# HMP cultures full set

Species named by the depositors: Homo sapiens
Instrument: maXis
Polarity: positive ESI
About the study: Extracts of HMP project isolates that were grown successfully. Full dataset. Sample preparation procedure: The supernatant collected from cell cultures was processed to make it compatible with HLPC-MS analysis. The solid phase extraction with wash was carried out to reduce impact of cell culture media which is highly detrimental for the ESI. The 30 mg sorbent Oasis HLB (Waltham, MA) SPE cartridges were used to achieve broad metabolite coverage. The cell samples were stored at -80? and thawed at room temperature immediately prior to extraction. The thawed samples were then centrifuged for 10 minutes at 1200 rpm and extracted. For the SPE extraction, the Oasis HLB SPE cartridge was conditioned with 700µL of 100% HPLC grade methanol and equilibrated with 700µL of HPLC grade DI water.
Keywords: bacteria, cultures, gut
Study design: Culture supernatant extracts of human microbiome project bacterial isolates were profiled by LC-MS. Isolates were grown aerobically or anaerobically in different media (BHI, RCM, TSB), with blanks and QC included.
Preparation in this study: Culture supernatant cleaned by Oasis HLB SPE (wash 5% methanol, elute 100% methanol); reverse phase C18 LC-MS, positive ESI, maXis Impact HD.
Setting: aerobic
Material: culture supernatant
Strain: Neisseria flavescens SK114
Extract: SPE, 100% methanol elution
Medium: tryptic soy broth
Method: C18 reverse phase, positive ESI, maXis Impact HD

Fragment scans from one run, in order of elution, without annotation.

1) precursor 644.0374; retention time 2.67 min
|m/z|rel. int.|
|---:|---:|
|120.0178|7|
|127.0191|18|
|155.0021|19|
|183.0575|8|
|199.0068|12|
|217.0257|13|
|226.9906|12|
|229.0417|100|
|230.0439|12|
|245.0068|11|
|302.0030|9|
|344.0128|43|
|345.0177|8|
|360.0166|13|
|530.0377|59|
|531.0422|17|
|588.0149|33|
|589.0162|10|

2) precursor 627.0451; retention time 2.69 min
|m/z|rel. int.|
|---:|---:|
|86.0475|4|
|116.0094|4|
|120.0174|6|
|127.0202|13|
|155.0032|23|
|183.0582|5|
|217.0270|12|
|229.0429|47|
|230.0448|4|
|245.0097|6|
|286.0361|14|
|326.0482|4|
|360.0180|11|
|383.0432|58|
|384.0463|11|
|399.0109|4|
|530.0401|4|
|627.0456|100|

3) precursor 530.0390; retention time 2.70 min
|m/z|rel. int.|
|---:|---:|
|120.0174|5|
|127.0202|23|
|155.0018|22|
|229.0415|100|
|230.0436|11|
|302.0016|10|
|376.0396|8|
|530.0371|16|

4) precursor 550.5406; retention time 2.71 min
|m/z|rel. int.|
|---:|---:|
|120.0212|5|
|127.0229|4|
|132.9962|5|
|136.0094|26|
|155.0068|15|
|183.0633|8|
|212.9881|9|
|217.0326|13|
|230.0070|100|
|231.0098|11|
|235.0359|17|
|245.0156|8|
|263.0174|8|
|337.0698|12|
|365.0513|17|

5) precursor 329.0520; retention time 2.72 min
|m/z|rel. int.|
|---:|---:|
|86.0506|7|
|116.0125|7|
|120.0206|69|
|166.0080|34|
|169.0548|15|
|171.0675|100|
|184.0493|47|
|197.0344|28|
|198.0450|14|
|199.0511|82|
|200.0573|8|
|263.0179|39|
|280.0738|7|
|296.0605|15|
|297.0663|6|
|298.0774|56|
|299.0789|8|
|324.0472|15|

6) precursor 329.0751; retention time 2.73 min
|m/z|rel. int.|
|---:|---:|
|86.0563|35|
|120.0296|100|
|166.0187|25|
|169.0675|19|
|171.0809|84|
|172.0822|14|
|184.0672|84|
|197.0524|37|
|199.0643|67|
|200.0658|20|
|253.0534|22|
|263.0367|45|
|296.0828|42|
|298.0953|61|
|299.0439|16|
|299.1013|19|
|324.0679|29|
|327.0292|19|

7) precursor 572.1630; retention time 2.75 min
|m/z|rel. int.|
|---:|---:|
|86.0619|15|
|110.0319|13|
|116.0287|41|
|120.0378|23|
|126.0094|10|
|169.0772|30|
|187.0466|34|
|197.0643|57|
|215.0329|13|
|217.0632|25|
|229.0812|14|
|245.0509|17|
|279.0817|11|
|362.0907|13|
|376.1038|29|
|473.1262|100|
|474.1298|21|
|572.1635|79|

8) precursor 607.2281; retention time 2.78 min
|m/z|rel. int.|
|---:|---:|
|86.0745|8|
|120.0545|5|
|133.0331|6|
|136.0480|19|
|155.0509|15|
|183.1146|12|
|185.1297|13|
|213.0490|7|
|213.1218|9|
|217.0954|8|
|229.1126|5|
|230.0721|100|
|231.0738|9|
|245.0844|6|
|337.1660|7|
|365.1548|9|
|376.1580|8|
|594.2226|8|

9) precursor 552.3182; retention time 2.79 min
|m/z|rel. int.|
|---:|---:|
|86.0806|15|
|183.1277|24|
|211.1201|32|
|229.1290|100|
|230.1324|11|
|324.1939|25|
|325.1980|4|
|326.1735|4|
|342.2025|10|
|439.2454|10|
|552.3179|91|

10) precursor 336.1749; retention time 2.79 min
|m/z|rel. int.|
|---:|---:|
|86.0807|51|
|98.0431|8|
|103.0365|5|
|120.0637|100|
|121.0655|7|
|126.0370|9|
|132.0835|33|
|167.0963|7|
|171.1289|31|
|183.1098|23|
|195.0900|13|
|197.1042|6|
|199.1213|18|
|217.1095|7|
|245.1010|7|
|294.1509|5|
|296.1647|18|
|314.1518|7|

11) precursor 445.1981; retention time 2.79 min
|m/z|rel. int.|
|---:|---:|
|86.0801|9|
|120.0633|13|
|127.0689|10|
|136.0575|100|
|137.0597|10|
|155.0624|20|
|217.1089|22|
|229.1293|65|
|230.1335|7|
|235.1180|70|
|236.1209|7|
|245.1013|29|
|263.1107|22|
|286.1455|11|
|383.1900|64|
|384.1903|12|
|399.1610|32|
|400.1635|7|

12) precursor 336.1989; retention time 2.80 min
|m/z|rel. int.|
|---:|---:|
|86.0868|60|
|98.0511|15|
|120.0715|100|
|121.0756|7|
|126.0467|9|
|132.0924|34|
|167.1100|10|
|171.1402|33|
|183.1226|28|
|195.1040|18|
|197.1193|6|
|199.1339|18|
|217.1247|7|
|245.1181|6|
|279.1609|7|
|294.1714|6|
|296.1872|16|
|314.1740|6|

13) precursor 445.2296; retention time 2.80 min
|m/z|rel. int.|
|---:|---:|
|86.0874|8|
|120.0726|11|
|127.0779|13|
|136.0670|100|
|137.0698|11|
|155.0719|18|
|217.1239|26|
|229.1459|68|
|230.1501|10|
|235.1351|69|
|236.1359|6|
|245.1194|24|
|263.1290|20|
|286.1658|12|
|383.2154|60|
|384.2198|11|
|399.1886|37|
|400.1902|7|

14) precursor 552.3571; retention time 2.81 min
|m/z|rel. int.|
|---:|---:|
|86.0873|19|
|183.1402|21|
|211.1347|29|
|215.1304|5|
|229.1456|100|
|230.1048|7|
|230.1490|11|
|324.2173|24|
|325.2206|5|
|326.1953|17|
|342.2272|12|
|439.2762|8|
|550.7520|4|
|552.3567|85|

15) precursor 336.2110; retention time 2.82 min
|m/z|rel. int.|
|---:|---:|
|86.0890|66|
|98.0571|8|
|103.0498|5|
|120.0762|100|
|121.0807|8|
|126.0477|5|
|132.0972|27|
|167.1176|6|
|171.1463|26|
|183.1279|12|
|195.1115|9|
|197.1222|8|
|199.1426|15|
|213.1558|6|
|217.1362|7|
|279.1690|6|
|296.2000|8|
|314.1891|13|

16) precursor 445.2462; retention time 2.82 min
|m/z|rel. int.|
|---:|---:|
|86.0908|21|
|116.0648|15|
|120.0738|12|
|127.0823|19|
|136.0723|100|
|137.0735|12|
|155.0779|10|
|217.1317|32|
|229.1534|84|
|235.1439|59|
|245.1280|26|
|263.1398|34|
|286.1768|26|
|337.2251|9|
|383.2283|91|
|384.2318|20|
|399.2062|39|
|400.2057|8|

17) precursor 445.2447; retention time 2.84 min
|m/z|rel. int.|
|---:|---:|
|86.0901|91|
|116.0672|39|
|120.0775|38|
|136.0717|100|
|154.0824|25|
|155.0755|21|
|171.0594|20|
|183.1497|20|
|195.1117|30|
|217.1320|27|
|229.1541|84|
|235.1403|38|
|236.1470|22|
|244.1328|21|
|245.1302|36|
|286.1744|22|
|383.2305|75|
|399.2020|43|

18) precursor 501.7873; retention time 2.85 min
|m/z|rel. int.|
|---:|---:|
|86.0897|42|
|120.0749|17|
|136.0711|56|
|155.0779|21|
|183.1488|11|
|185.1619|45|
|213.1591|35|
|215.1359|10|
|217.1324|22|
|228.1046|10|
|229.1530|100|
|230.1536|12|
|245.1280|22|
|286.1736|14|
|360.1870|10|
|376.2261|9|
|383.2303|62|
|399.2034|26|

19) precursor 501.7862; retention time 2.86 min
|m/z|rel. int.|
|---:|---:|
|86.0897|66|
|120.0753|23|
|127.0833|17|
|136.0713|91|
|155.0788|26|
|185.1630|55|
|186.1672|10|
|213.1582|41|
|214.1592|11|
|217.1303|34|
|229.1519|100|
|230.1549|20|
|233.1294|11|
|245.1269|18|
|286.1780|21|
|383.2287|52|
|399.2010|24|
|400.2076|12|

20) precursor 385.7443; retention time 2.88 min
|m/z|rel. int.|
|---:|---:|
|86.0894|63|
|120.0758|100|
|121.0790|10|
|126.0490|12|
|132.0971|46|
|169.1320|13|
|171.1475|42|
|184.1363|49|
|195.1112|11|
|197.1286|21|
|198.1364|14|
|199.1416|62|
|217.1292|10|
|245.1261|8|
|294.1772|13|
|298.2136|22|
|324.1940|10|
|342.1810|25|

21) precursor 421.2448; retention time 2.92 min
|m/z|rel. int.|
|---:|---:|
|116.0652|4|
|151.1184|62|
|152.1231|6|
|179.1145|14|
|207.1106|100|
|208.1143|15|
|215.1364|74|
|216.1396|8|

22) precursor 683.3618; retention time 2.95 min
|m/z|rel. int.|
|---:|---:|
|86.0911|7|
|183.1470|6|
|213.0862|7|
|215.1391|5|
|229.1501|4|
|230.1125|100|
|231.1149|13|
|263.1376|9|
|355.1884|10|
|360.1924|15|
|361.2007|4|
|454.2554|8|

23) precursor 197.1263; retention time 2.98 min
|m/z|rel. int.|
|---:|---:|
|84.0739|3|
|86.0528|4|
|97.0796|4|
|98.0520|5|
|115.9572|3|
|124.1098|13|
|138.0832|4|
|142.1315|2|
|146.0419|5|
|152.1061|4|
|154.0690|2|
|155.9748|4|
|169.1330|17|
|197.1262|100|

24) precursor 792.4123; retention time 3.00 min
|m/z|rel. int.|
|---:|---:|
|194.1151|44|
|195.1177|10|
|213.0871|6|
|229.1529|7|
|230.1120|100|
|295.1662|11|
|323.1591|24|
|324.1607|8|
|326.2034|9|
|329.1830|11|
|418.1935|5|
|464.2383|19|
|517.2436|6|
|563.3047|18|
|789.3420|18|
|790.3355|9|
|790.4239|8|
|792.4121|8|

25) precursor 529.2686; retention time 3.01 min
|m/z|rel. int.|
|---:|---:|
|127.0781|4|
|130.0615|50|
|131.0646|5|
|158.0564|5|
|227.1179|98|
|228.1193|8|
|229.1539|45|
|230.1615|7|
|255.1139|100|
|256.1141|16|
|283.1081|72|
|284.1113|9|
|380.1630|15|
|381.1669|8|

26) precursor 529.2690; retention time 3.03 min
|m/z|rel. int.|
|---:|---:|
|86.0890|12|
|120.0740|12|
|127.0830|17|
|130.0599|13|
|155.0775|17|
|165.1361|7|
|193.1308|10|
|227.1191|58|
|228.1213|9|
|229.1544|100|
|230.1564|20|
|255.1157|71|
|283.1091|30|
|284.1122|8|
|360.1918|8|
|411.2637|8|
|506.7686|7|
|511.2161|9|

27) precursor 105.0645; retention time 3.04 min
|m/z|rel. int.|
|---:|---:|
|77.0318|2|
|79.0472|12|
|99.0399|1|
|103.0495|11|
|105.0647|100|

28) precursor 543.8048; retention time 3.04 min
|m/z|rel. int.|
|---:|---:|
|86.0922|20|
|116.0658|100|
|120.0766|10|
|126.0674|11|
|130.0489|11|
|190.0904|10|
|194.1178|15|
|200.1241|12|
|207.1113|21|
|228.1023|12|
|228.1431|10|
|229.1525|34|
|233.1429|16|
|263.1365|10|
|313.1921|11|
|315.6631|11|
|461.2187|11|
|533.2507|18|

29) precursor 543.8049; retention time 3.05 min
|m/z|rel. int.|
|---:|---:|
|84.0382|16|
|86.0910|17|
|116.0652|100|
|120.0506|29|
|120.0828|13|
|121.0557|9|
|165.1020|9|
|183.1462|10|
|215.1354|15|
|217.1076|11|
|218.1073|10|
|227.1181|8|
|229.1546|39|
|233.1418|36|
|234.1469|11|
|245.1086|9|
|261.1317|17|
|360.2001|13|

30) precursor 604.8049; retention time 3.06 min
|m/z|rel. int.|
|---:|---:|
|116.0636|17|
|120.0730|13|
|181.1326|10|
|183.1494|21|
|213.0864|10|
|217.1138|12|
|229.1478|12|
|230.1125|100|
|244.1265|12|
|281.1035|11|
|337.2293|17|
|343.1649|42|
|344.1663|18|
|360.1862|12|
|365.2245|20|
|489.2288|12|
|582.7071|12|
|602.2803|11|

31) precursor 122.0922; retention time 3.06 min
|m/z|rel. int.|
|---:|---:|
|105.0646|100|
|106.0680|10|
|122.0917|21|

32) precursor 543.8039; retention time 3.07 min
|m/z|rel. int.|
|---:|---:|
|86.0899|11|
|116.0660|100|
|120.0502|39|
|120.0770|34|
|130.0610|8|
|132.0673|8|
|166.0573|8|
|183.1422|11|
|195.1094|8|
|217.1346|9|
|229.1554|71|
|233.1370|74|
|261.1445|9|
|348.1152|8|
|365.1582|8|
|415.2318|11|
|533.2612|10|
|533.7312|9|

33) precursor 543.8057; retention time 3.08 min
|m/z|rel. int.|
|---:|---:|
|86.0908|28|
|116.0665|100|
|120.0560|20|
|152.0670|13|
|155.1242|15|
|156.0773|13|
|169.1297|22|
|180.1020|17|
|183.1425|23|
|223.1424|42|
|229.1524|64|
|233.1435|39|
|251.1395|34|
|255.1243|14|
|262.1424|13|
|316.1945|13|
|376.1957|13|
|541.2641|13|

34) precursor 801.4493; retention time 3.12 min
|m/z|rel. int.|
|---:|---:|
|86.0905|7|
|169.1342|6|
|183.1445|4|
|230.1132|4|
|263.1387|29|
|264.1430|7|
|294.1783|4|
|308.1967|4|
|360.1920|100|
|361.1942|18|
|391.2366|4|
|409.2404|5|
|459.2672|5|
|516.8334|5|
|537.3052|5|
|620.3441|6|
|638.3518|5|

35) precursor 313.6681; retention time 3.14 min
|m/z|rel. int.|
|---:|---:|
|86.0894|19|
|116.0646|80|
|117.0673|9|
|136.0462|8|
|160.0449|15|
|178.0574|84|
|179.0617|6|
|183.1440|14|
|204.0219|5|
|206.0534|67|
|207.0570|14|
|273.1344|100|
|274.1360|13|
|277.2154|9|
|295.2221|8|
|301.1304|71|
|302.1313|22|
|304.0641|5|

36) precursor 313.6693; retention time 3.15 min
|m/z|rel. int.|
|---:|---:|
|86.0913|7|
|111.0473|5|
|116.0644|61|
|117.0734|7|
|160.0463|20|
|178.0605|68|
|183.1491|10|
|187.0598|5|
|188.0456|8|
|205.0684|6|
|206.0547|68|
|207.0561|12|
|255.1204|8|
|273.1337|100|
|274.1394|15|
|277.2151|10|
|301.1257|51|
|302.1172|7|

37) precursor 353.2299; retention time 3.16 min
|m/z|rel. int.|
|---:|---:|
|122.0985|9|
|125.0152|15|
|138.0833|9|
|143.0439|13|
|166.0023|12|
|178.0565|9|
|189.0517|9|
|205.1886|14|
|209.0321|10|
|243.1721|12|
|245.0726|13|
|291.0368|10|
|325.0789|9|
|333.0893|10|
|333.1928|13|
|347.1002|14|
|351.2373|12|
|353.2288|100|

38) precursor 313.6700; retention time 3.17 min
|m/z|rel. int.|
|---:|---:|
|81.0621|9|
|86.0937|19|
|90.0494|8|
|116.0666|100|
|118.0621|12|
|167.0617|9|
|178.0585|60|
|179.0661|10|
|188.0397|15|
|200.1594|29|
|206.0522|41|
|231.1107|12|
|247.0820|11|
|255.1126|10|
|273.0543|17|
|273.1295|39|
|275.1520|16|
|301.1263|24|

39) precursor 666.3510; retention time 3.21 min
|m/z|rel. int.|
|---:|---:|
|116.0604|7|
|180.1002|63|
|181.1047|9|
|182.1181|19|
|182.1518|11|
|223.1793|13|
|229.1562|11|
|251.1755|63|
|279.1690|100|
|280.1731|16|
|307.1648|37|
|326.2104|13|
|327.2206|8|
|360.1925|28|
|404.2226|28|
|405.2245|8|
|664.2866|8|
|666.3523|36|

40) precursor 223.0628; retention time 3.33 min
|m/z|rel. int.|
|---:|---:|
|116.9782|6|
|135.0408|8|
|149.0308|7|
|170.9948|6|
|176.1555|7|
|177.9809|8|
|181.9761|9|
|182.0636|8|
|182.9914|21|
|190.9958|21|
|198.9982|7|
|207.0340|9|
|208.0302|8|
|209.0143|30|
|210.0134|8|
|218.9663|9|
|219.0889|7|
|223.0623|100|

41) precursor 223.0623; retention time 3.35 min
|m/z|rel. int.|
|---:|---:|
|83.0787|40|
|109.0950|28|
|126.0551|43|
|159.9631|23|
|161.0059|29|
|163.0291|32|
|172.9507|30|
|185.9798|31|
|194.0594|40|
|198.9618|31|
|199.0007|22|
|199.9634|15|
|206.9921|24|
|208.0400|33|
|209.0112|47|
|214.9796|44|
|223.0599|100|

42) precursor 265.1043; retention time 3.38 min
|m/z|rel. int.|
|---:|---:|
|102.0860|7|
|108.0732|8|
|110.0654|11|
|111.1098|12|
|128.9785|9|
|154.9399|12|
|174.0444|8|
|204.1187|8|
|205.0698|9|
|225.0209|5|
|226.8420|14|
|230.9547|12|
|249.9938|12|
|263.1605|9|
|265.1046|100|

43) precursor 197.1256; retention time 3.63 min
|m/z|rel. int.|
|---:|---:|
|98.0504|5|
|100.0696|10|
|113.0633|7|
|124.1081|11|
|141.1125|3|
|154.0780|6|
|156.9707|5|
|168.0612|6|
|169.1309|5|
|174.9720|13|
|197.1273|100|

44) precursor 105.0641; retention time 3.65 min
|m/z|rel. int.|
|---:|---:|
|79.0475|17|
|103.0491|10|
|105.0639|100|

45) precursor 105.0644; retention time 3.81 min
|m/z|rel. int.|
|---:|---:|
|77.0297|3|
|79.0479|12|
|103.0501|19|
|105.0644|100|

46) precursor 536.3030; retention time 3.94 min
|m/z|rel. int.|
|---:|---:|
|105.0638|46|
|106.0674|8|
|107.0752|6|
|119.0791|51|
|122.0925|100|
|123.0945|6|
|135.0751|24|
|180.9948|5|
|218.9828|4|
|233.0671|4|
|281.1364|5|
|304.8900|5|
|391.0547|5|
|415.2119|12|
|533.3153|5|

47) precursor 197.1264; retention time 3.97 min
|m/z|rel. int.|
|---:|---:|
|98.0536|22|
|100.0713|6|
|107.0812|4|
|136.1139|5|
|139.9446|5|
|139.9968|6|
|151.9751|5|
|153.1305|8|
|156.9609|5|
|169.1246|12|
|170.0674|6|
|173.0114|8|
|174.9751|12|
|182.0893|11|
|197.1255|100|

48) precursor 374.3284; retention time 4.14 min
|m/z|rel. int.|
|---:|---:|
|82.9365|5|
|84.9543|5|
|105.0290|7|
|167.0769|8|
|175.1448|6|
|197.1604|5|
|204.9595|8|
|217.1319|5|
|255.1881|5|
|255.2340|100|
|256.2329|13|
|257.2334|6|
|296.0657|5|
|303.1312|5|
|338.0538|5|
|345.1344|6|
|372.1696|6|
|374.3308|94|

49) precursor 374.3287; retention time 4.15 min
|m/z|rel. int.|
|---:|---:|
|85.0965|8|
|141.1169|7|
|147.0775|7|
|177.0072|8|
|229.1893|7|
|230.0122|10|
|233.1353|7|
|245.1597|7|
|255.2314|98|
|256.2339|11|
|289.1149|10|
|307.0734|8|
|312.1217|7|
|331.1129|9|
|344.0766|8|
|344.4263|9|
|355.8727|7|
|374.3296|100|

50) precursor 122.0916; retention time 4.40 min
|m/z|rel. int.|
|---:|---:|
|79.0471|5|
|105.0642|100|
|106.0670|11|
|122.0913|13|

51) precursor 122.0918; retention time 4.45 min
|m/z|rel. int.|
|---:|---:|
|105.0644|100|
|106.0678|13|
|122.0925|23|

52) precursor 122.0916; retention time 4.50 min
|m/z|rel. int.|
|---:|---:|
|105.0640|100|
|106.0664|12|
|122.0921|21|

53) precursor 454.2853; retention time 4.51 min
|m/z|rel. int.|
|---:|---:|
|102.0872|5|
|244.0865|7|
|255.2319|100|
|256.2342|24|
|374.3184|7|
|454.2833|44|

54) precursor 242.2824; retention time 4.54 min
|m/z|rel. int.|
|---:|---:|
|80.0436|5|
|93.0139|9|
|135.0016|5|
|142.0412|9|
|150.9827|7|
|152.9583|9|
|159.0472|7|
|160.0234|9|
|186.9912|7|
|194.0069|8|
|195.0037|5|
|197.0079|7|
|197.1232|5|
|219.0005|7|
|219.0522|10|
|227.1260|5|
|238.9167|7|
|242.2804|100|

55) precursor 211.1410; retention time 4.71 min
|m/z|rel. int.|
|---:|---:|
|86.0890|20|
|98.0540|14|
|111.0903|3|
|120.0479|3|
|135.9871|4|
|138.0653|3|
|139.0356|4|
|155.1650|6|
|167.0142|2|
|183.0024|3|
|183.1426|9|
|189.0145|3|
|194.1139|6|
|209.1215|2|
|211.1424|100|

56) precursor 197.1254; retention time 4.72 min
|m/z|rel. int.|
|---:|---:|
|74.9208|4|
|84.9504|6|
|85.9349|4|
|96.9860|6|
|98.0517|10|
|100.0693|4|
|111.0375|4|
|115.9488|5|
|120.0388|4|
|126.0716|5|
|133.9640|5|
|154.0658|5|
|155.0803|6|
|170.0088|6|
|170.1254|5|
|174.9682|11|
|179.0347|4|
|197.1261|100|

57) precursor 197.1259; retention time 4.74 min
|m/z|rel. int.|
|---:|---:|
|84.9515|8|
|98.0522|25|
|109.0690|9|
|115.9520|5|
|127.0802|5|
|132.0278|9|
|135.9608|9|
|138.0728|5|
|141.1355|5|
|154.0704|4|
|154.9372|7|
|169.0038|7|
|169.1325|17|
|170.1375|4|
|175.0727|10|
|181.0873|6|
|189.0513|7|
|197.1279|100|

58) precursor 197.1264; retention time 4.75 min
|m/z|rel. int.|
|---:|---:|
|123.0845|7|
|124.1120|7|
|141.1320|6|
|152.0980|5|
|154.0627|14|
|169.1281|12|
|177.0772|5|
|179.1139|5|
|180.0738|7|
|193.0255|6|
|197.1257|100|

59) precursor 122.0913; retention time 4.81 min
|m/z|rel. int.|
|---:|---:|
|79.0475|11|
|105.0640|100|
|122.0923|30|

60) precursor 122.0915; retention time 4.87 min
|m/z|rel. int.|
|---:|---:|
|105.0635|100|
|106.0657|12|
|122.0901|18|

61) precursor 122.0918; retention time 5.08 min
|m/z|rel. int.|
|---:|---:|
|79.0469|10|
|105.0641|100|
|106.0687|11|
|122.0915|28|

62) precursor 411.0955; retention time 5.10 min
|m/z|rel. int.|
|---:|---:|
|96.9136|5|
|168.0044|4|
|186.8316|5|
|193.9926|3|
|196.0371|4|
|211.1434|4|
|246.9082|4|
|251.0422|4|
|256.1648|3|
|283.2728|6|
|290.8918|5|
|309.9617|5|
|322.0877|5|
|337.0670|4|
|371.1112|3|
|407.1494|3|
|409.2937|3|
|411.0964|100|

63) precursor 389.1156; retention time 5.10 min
|m/z|rel. int.|
|---:|---:|
|120.0737|10|
|167.0519|24|
|169.0340|20|
|191.0005|13|
|207.0293|14|
|209.0114|21|
|219.1045|11|
|223.0627|60|
|225.0433|100|
|226.0407|54|
|227.0166|48|
|228.0292|14|
|244.0560|10|
|297.0799|19|
|299.0625|41|
|300.0570|14|
|301.0587|15|
|362.2554|13|

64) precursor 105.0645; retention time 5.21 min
|m/z|rel. int.|
|---:|---:|
|79.0482|4|
|103.0482|15|
|105.0635|100|

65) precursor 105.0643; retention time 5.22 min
|m/z|rel. int.|
|---:|---:|
|79.0474|3|
|81.0231|4|
|103.0476|12|
|105.0652|100|

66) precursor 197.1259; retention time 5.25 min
|m/z|rel. int.|
|---:|---:|
|100.0643|11|
|115.9516|5|
|124.1064|5|
|137.0623|8|
|141.1324|5|
|150.0862|7|
|153.0594|9|
|154.0612|7|
|154.9557|6|
|169.0694|5|
|169.1213|10|
|170.0833|8|
|170.1281|5|
|173.9796|4|
|197.1263|100|

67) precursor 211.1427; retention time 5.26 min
|m/z|rel. int.|
|---:|---:|
|81.0614|3|
|86.0900|15|
|87.0930|5|
|113.0320|2|
|114.0839|7|
|121.0966|4|
|126.0732|3|
|138.1190|3|
|151.0565|3|
|153.0612|3|
|154.0683|4|
|156.1524|3|
|164.0151|2|
|183.1446|2|
|184.1512|3|
|193.0213|3|
|204.9961|3|
|211.1415|100|

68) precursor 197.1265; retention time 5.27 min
|m/z|rel. int.|
|---:|---:|
|101.0711|8|
|107.0811|6|
|117.9959|7|
|151.1208|6|
|154.0639|12|
|155.0719|6|
|156.9839|8|
|169.1316|18|
|170.1299|9|
|172.9818|6|
|180.1011|8|
|187.0750|5|
|192.9810|6|
|197.1259|100|

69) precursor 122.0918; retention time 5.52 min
|m/z|rel. int.|
|---:|---:|
|79.0470|6|
|105.0642|100|
|106.0660|10|
|122.0905|31|

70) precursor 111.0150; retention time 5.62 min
|m/z|rel. int.|
|---:|---:|
|78.9916|15|
|87.9969|13|
|88.9957|17|
|97.0032|24|
|97.9984|14|
|100.0058|11|
|106.0080|100|
|107.0073|37|
|109.0105|10|

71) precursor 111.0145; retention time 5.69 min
|m/z|rel. int.|
|---:|---:|
|87.9962|23|
|88.9944|11|
|97.0035|100|
|105.9840|5|
|106.0084|44|
|107.0054|5|
|109.0139|17|

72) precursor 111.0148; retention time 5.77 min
|m/z|rel. int.|
|---:|---:|
|78.9908|10|
|79.0111|8|
|87.9970|24|
|97.0033|100|
|105.0080|9|
|106.0079|34|
|107.0089|7|

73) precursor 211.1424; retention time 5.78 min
|m/z|rel. int.|
|---:|---:|
|85.0938|4|
|86.0889|7|
|98.0538|2|
|130.0488|3|
|155.0776|2|
|168.0913|3|
|176.9967|5|
|197.1253|5|
|207.0109|3|
|211.1403|100|

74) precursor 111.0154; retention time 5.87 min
|m/z|rel. int.|
|---:|---:|
|78.9912|7|
|86.9971|12|
|87.9973|31|
|88.0158|16|
|88.9914|4|
|90.9420|10|
|95.9923|10|
|96.9055|8|
|97.0030|100|
|100.0034|7|
|100.1091|12|
|101.9433|9|
|106.0093|77|
|109.0112|20|
|111.0155|9|
